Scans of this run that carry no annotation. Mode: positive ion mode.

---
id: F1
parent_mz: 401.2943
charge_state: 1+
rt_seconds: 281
mz_values: [74.0971,183.1624,147.1858,303.3281]
intensity_values: [100,12,4,3]

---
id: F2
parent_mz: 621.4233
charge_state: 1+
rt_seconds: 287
mz_values: [74.0971,183.1624,185.1594,147.1856,482.9775,59.0339,536.0383,284.2606,122.0886,350.0470]
intensity_values: [100,71,17,12,4,4,4,4,4,4]

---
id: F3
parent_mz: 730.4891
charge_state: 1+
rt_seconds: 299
mz_values: [183.1624,74.0970,185.1593,147.1862,222.0724,103.0594,292.2315,103.0669]
intensity_values: [100,97,23,16,8,5,5,5]

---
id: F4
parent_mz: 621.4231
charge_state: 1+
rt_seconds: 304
mz_values: [74.0970,183.1622,185.1594,147.1857,596.0758,69.9533,163.8881]
intensity_values: [100,50,10,8,3,3,3]

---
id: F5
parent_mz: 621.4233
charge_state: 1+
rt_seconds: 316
mz_values: [74.0971,183.1624,185.1591,147.1857,69.9460]
intensity_values: [100,61,14,13,3]

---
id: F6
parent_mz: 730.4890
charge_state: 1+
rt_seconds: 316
mz_values: [183.1624,74.0971,185.1593,147.1855,223.9268,136.8332,205.9910]
intensity_values: [100,98,15,13,9,5,5]

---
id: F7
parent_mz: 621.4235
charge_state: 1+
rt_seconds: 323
mz_values: [74.0971,183.1625,185.1604,147.1855,223.9232,385.4252,601.7122,120.0579]
intensity_values: [100,47,15,11,7,5,5,4]

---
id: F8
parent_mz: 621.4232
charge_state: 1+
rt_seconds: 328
mz_values: [74.0971,183.1624,185.1598,147.1853,303.3172,128.0573]
intensity_values: [100,54,11,11,7,3]

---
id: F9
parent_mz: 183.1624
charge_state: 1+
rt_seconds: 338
mz_values: [74.0971,113.9641,131.9744,72.9379,159.9690,57.0708,56.9429,141.9589,97.9692,154.9907]
intensity_values: [100,43,17,11,10,6,5,5,4,3]

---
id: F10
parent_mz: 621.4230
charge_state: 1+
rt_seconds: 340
mz_values: [74.0971,183.1625,185.1593,147.1854,182.9483,397.9907,334.9925,96.0468,122.1491,66.8808]
intensity_values: [100,47,13,9,4,4,4,4,4,3]

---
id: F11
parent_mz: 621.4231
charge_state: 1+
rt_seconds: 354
mz_values: [74.0971,183.1622,185.1593,147.1854,574.4122,303.3087,89.0603,54.0169]
intensity_values: [100,52,15,8,5,5,4,3]

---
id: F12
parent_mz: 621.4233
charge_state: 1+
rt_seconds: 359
mz_values: [74.0970,183.1623,185.1595,147.1864,303.3312,237.0010,55.0860]
intensity_values: [100,53,14,10,7,4,3]

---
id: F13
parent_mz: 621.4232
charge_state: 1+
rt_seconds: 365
mz_values: [74.0970,183.1625,185.1591,147.1855,303.3130,396.9744,270.7140,152.1016]
intensity_values: [100,61,13,12,6,4,4,4]

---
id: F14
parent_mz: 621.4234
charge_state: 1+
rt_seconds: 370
mz_values: [74.0971,183.1626,185.1598,147.1855,240.0199,198.0501,92.0142]
intensity_values: [100,57,14,9,4,3,3]

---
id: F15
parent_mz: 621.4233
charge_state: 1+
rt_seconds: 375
mz_values: [74.0970,183.1622,185.1591,218.2338,147.1856,303.3316,342.6862,285.9348,99.8610,616.8021]
intensity_values: [100,61,15,15,11,7,5,5,4,4]

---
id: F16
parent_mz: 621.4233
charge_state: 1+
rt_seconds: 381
mz_values: [74.0970,183.1623,185.1590,147.1851,303.3265,181.0789,86.0243,545.0768]
intensity_values: [100,60,17,11,9,4,4,4]

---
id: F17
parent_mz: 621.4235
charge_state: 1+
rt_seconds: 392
mz_values: [74.0971,183.1627,185.1595,147.1859,223.9395,612.2017,612.5338,327.0721]
intensity_values: [100,57,10,6,6,5,4,4]

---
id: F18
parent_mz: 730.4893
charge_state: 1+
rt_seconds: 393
mz_values: [183.1624,74.0971,185.1595,147.1859,303.3403,303.3064,401.2910,465.1365,307.2102,522.7640]
intensity_values: [100,92,21,10,9,7,5,5,5,5]

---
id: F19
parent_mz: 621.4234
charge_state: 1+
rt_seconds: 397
mz_values: [74.0970,183.1626,185.1595,303.3278,147.1851,274.2011,389.7769]
intensity_values: [100,46,13,10,9,4,4]

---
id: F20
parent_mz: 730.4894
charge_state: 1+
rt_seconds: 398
mz_values: [74.0971,183.1626,185.1589,147.1858,303.3137,516.8207,716.7972,443.2137,97.9806]
intensity_values: [100,85,18,11,9,5,5,5,4]

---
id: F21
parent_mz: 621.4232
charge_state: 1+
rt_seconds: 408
mz_values: [74.0970,183.1624,185.1590,147.1857,303.3354,311.3133]
intensity_values: [100,58,11,9,6,5]

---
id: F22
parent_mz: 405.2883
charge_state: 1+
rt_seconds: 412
mz_values: [74.0971,217.1566,185.1588,303.3236,258.2127,51.0164]
intensity_values: [100,36,11,11,7,6]

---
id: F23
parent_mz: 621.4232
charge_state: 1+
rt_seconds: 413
mz_values: [74.0970,183.1625,185.1596,147.1859,303.3156,189.0108,231.7527]
intensity_values: [100,58,14,11,6,5,4]

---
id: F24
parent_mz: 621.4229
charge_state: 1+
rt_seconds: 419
mz_values: [74.0971,183.1622,185.1589,147.1855,106.9096,391.0932,175.1137,59.0011,357.3887,265.1583]
intensity_values: [100,60,12,7,5,5,4,4,4,4]

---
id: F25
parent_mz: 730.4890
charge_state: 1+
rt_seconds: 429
mz_values: [74.0970,183.1624,147.1852,220.0109,185.1591,220.0342,341.9081,254.2362,374.0273,214.9243]
intensity_values: [100,81,15,14,13,12,7,7,6,6]

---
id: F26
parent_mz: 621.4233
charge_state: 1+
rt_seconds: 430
mz_values: [74.0971,183.1622,185.1603,147.1859,222.8031,288.1804,88.0376]
intensity_values: [100,45,11,8,5,4,4]

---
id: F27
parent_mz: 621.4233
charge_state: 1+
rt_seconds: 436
mz_values: [74.0970,183.1625,185.1591,147.1859,292.1055,409.6555]
intensity_values: [100,55,13,8,5,5]

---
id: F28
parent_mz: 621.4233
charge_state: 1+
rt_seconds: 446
mz_values: [74.0970,183.1624,185.1590,147.1863,303.3394,303.3060,566.3633,216.1789,417.9120,258.8798]
intensity_values: [100,60,18,12,12,9,7,6,6,5]

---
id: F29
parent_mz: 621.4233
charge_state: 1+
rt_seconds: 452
mz_values: [74.0971,183.1624,185.1593,303.3466,303.3108,147.1859,85.0047,349.9202,75.9852,567.9462]
intensity_values: [100,62,12,9,8,7,5,5,4,4]

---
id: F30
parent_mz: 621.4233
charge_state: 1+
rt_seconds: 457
mz_values: [74.0970,183.1622,303.3230,185.1592,147.1850,89.9858,185.8789]
intensity_values: [100,34,10,9,7,4,4]

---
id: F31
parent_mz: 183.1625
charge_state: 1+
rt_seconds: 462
mz_values: [74.0971,113.9640,131.9746,72.9377,159.9692,118.9677,141.9586,56.9430,57.0707,155.9752]
intensity_values: [100,62,28,17,14,10,9,8,8,7]

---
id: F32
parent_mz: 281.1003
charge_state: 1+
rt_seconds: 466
mz_values: [281.0999,221.0630,220.0604,203.0527,202.0503,164.9206,128.0189,223.9502,266.9988,178.2175]
intensity_values: [100,17,14,7,7,6,4,4,3,2]

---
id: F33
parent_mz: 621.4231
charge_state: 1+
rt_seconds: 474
mz_values: [74.0970,183.1625,147.1858,303.3455,185.1599,303.3102,248.3077,252.1295,59.0028]
intensity_values: [100,45,10,10,8,8,6,6,5]

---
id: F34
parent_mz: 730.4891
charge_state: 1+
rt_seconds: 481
mz_values: [74.0972,183.1625,147.1862,185.1588,223.9686,521.6600,269.9977,94.9829]
intensity_values: [100,50,14,13,9,7,7,6]

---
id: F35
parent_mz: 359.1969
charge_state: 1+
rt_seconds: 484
mz_values: [268.0968,74.0973,286.1070,223.9606,259.0990,212.9961,240.8543]
intensity_values: [100,40,15,7,6,5,5]

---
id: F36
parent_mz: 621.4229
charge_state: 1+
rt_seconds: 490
mz_values: [74.0971,183.1622,185.1593,621.4196,147.1862,322.1066,223.9828,303.3293,411.0909,432.3792]
intensity_values: [100,57,12,12,11,10,10,8,7,7]

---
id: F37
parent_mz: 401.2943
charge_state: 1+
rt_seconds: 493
mz_values: [74.0971,183.1619,218.0652,147.1852,303.3322,131.1329,304.8635,288.2276]
intensity_values: [100,13,13,6,4,4,3,3]

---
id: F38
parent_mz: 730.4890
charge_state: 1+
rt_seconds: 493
mz_values: [74.0970,183.1626,185.1590,147.1855,292.2265,602.6509,612.2567,218.1531]
intensity_values: [100,84,15,15,9,6,6,5]

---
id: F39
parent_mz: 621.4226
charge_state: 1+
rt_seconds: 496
mz_values: [74.0970,621.4177,183.1623,185.1587,147.1863,223.9792,55.9038,217.1735,196.9538]
intensity_values: [100,69,42,11,9,5,5,4,4]

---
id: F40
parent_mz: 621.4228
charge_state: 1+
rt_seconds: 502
mz_values: [74.0970,621.4208,183.1625,147.1854,303.3139,185.1597,312.3054,529.8802,67.0909]
intensity_values: [100,42,35,13,7,5,5,5,4]

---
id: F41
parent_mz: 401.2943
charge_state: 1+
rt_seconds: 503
mz_values: [74.0971,216.7705,183.1625,303.3270]
intensity_values: [100,23,14,8]

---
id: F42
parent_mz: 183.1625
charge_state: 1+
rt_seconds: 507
mz_values: [74.0971,113.9640,131.9744,159.9693,72.9378,118.9677,90.9482,56.9431,57.0707,141.9590]
intensity_values: [100,67,27,16,16,15,9,8,8,8]

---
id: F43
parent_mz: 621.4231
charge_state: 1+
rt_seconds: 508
mz_values: [74.0971,183.1624,185.1599,147.1854,67.9699,270.7821,455.8264]
intensity_values: [100,38,10,7,4,3,3]

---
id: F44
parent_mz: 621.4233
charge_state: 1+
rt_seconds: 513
mz_values: [74.0971,183.1630,185.1589,621.4162,147.1863,301.9295,162.1344,66.9065,497.1113,285.2678]
intensity_values: [100,43,13,12,8,6,5,5,5,5]

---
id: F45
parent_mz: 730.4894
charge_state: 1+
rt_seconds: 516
mz_values: [183.1625,74.0971,218.0336,185.1593,218.0084,303.3343,292.2296,388.0375,98.9729,179.8411]
intensity_values: [100,58,22,17,11,9,9,7,7,6]

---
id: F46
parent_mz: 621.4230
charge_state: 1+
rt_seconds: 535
mz_values: [74.0970,183.1624,185.1606,147.1865,284.1051,291.8129]
intensity_values: [100,72,14,10,5,4]

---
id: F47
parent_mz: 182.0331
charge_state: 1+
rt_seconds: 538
mz_values: [136.0010,117.9907,99.9802,159.0173,141.0065,58.9541,112.9669,116.9724,139.9889,100.1131]
intensity_values: [100,99,31,21,17,11,7,6,5,4]

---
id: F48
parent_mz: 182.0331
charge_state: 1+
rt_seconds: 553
mz_values: [117.9908,136.0012,99.9804,159.0173,58.9541,141.0065,139.9881,96.9723,112.9673,100.1126]
intensity_values: [100,100,31,19,12,11,6,4,4,4]

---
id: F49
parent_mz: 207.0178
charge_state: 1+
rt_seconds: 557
mz_values: [115.9644,133.9747,184.0019,116.9724,156.9907,80.9483]
intensity_values: [100,39,12,9,8,7]

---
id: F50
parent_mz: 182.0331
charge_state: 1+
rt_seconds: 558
mz_values: [136.0011,117.9908,99.9804,159.0172,141.0066,58.9540,112.9668,139.9877,96.9722,182.0327]
intensity_values: [100,94,29,18,15,12,5,4,3,3]

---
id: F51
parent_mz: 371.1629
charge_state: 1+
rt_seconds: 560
mz_values: [371.1631,91.0576,303.3188,80.9483,285.0103,73.0475,268.2655,345.9159]
intensity_values: [100,15,12,10,9,8,7,5]

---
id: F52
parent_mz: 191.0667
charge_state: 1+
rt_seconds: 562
mz_values: [168.0506,145.0346,186.0612,163.0452,191.0666,167.9771,127.0241,139.9823,100.0250,116.9664]
intensity_values: [100,69,46,45,15,10,8,8,7,4]

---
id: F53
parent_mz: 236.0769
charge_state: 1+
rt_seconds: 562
mz_values: [69.0341,231.0715,213.0608,218.7792,168.0507,185.0662,80.9486,186.0607,145.0355,230.9495]
intensity_values: [100,49,23,9,9,6,6,5,5,4]

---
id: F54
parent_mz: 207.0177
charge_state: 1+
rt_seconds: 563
mz_values: [115.9644,133.9747,184.0017,156.9909,116.9720,80.9483]
intensity_values: [100,35,15,10,6,6]

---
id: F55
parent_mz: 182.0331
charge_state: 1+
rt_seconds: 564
mz_values: [117.9907,136.0011,99.9803,159.0171,141.0066,58.9540,139.9877,112.9671,182.0335]
intensity_values: [100,94,30,20,14,10,4,3,3]

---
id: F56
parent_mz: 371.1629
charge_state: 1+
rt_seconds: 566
mz_values: [371.1625,80.9486,91.0578,219.9632,285.0094,73.0475,268.2632,303.3361]
intensity_values: [100,11,10,8,7,6,5,4]

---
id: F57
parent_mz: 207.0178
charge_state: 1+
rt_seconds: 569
mz_values: [115.9644,133.9747,184.0012,156.9910,80.9485,116.9724,165.9911]
intensity_values: [100,35,13,9,8,7,4]

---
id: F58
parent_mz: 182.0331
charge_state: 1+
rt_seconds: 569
mz_values: [117.9908,136.0012,99.9803,159.0171,141.0066,58.9540,116.9723,112.9675,96.9722]
intensity_values: [100,100,28,22,14,12,4,4,3]

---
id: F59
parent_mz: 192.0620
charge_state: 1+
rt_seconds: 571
mz_values: [128.0194,146.0297,151.0355,100.0248,110.0090,82.0143,169.0522,68.9828,169.0344,168.9387]
intensity_values: [100,26,17,16,13,9,8,7,5,5]

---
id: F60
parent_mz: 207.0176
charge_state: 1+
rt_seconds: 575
mz_values: [115.9643,133.9748,184.0016,156.9911,116.9724,80.9484,165.9909]
intensity_values: [100,36,14,10,10,9,3]

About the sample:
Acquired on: Q Exactive HF
Preparation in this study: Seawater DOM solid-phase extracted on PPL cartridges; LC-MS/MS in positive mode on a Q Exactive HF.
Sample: method: LC-MS/MS positive mode, Q Exactive HF; run type: pooled QC
Study: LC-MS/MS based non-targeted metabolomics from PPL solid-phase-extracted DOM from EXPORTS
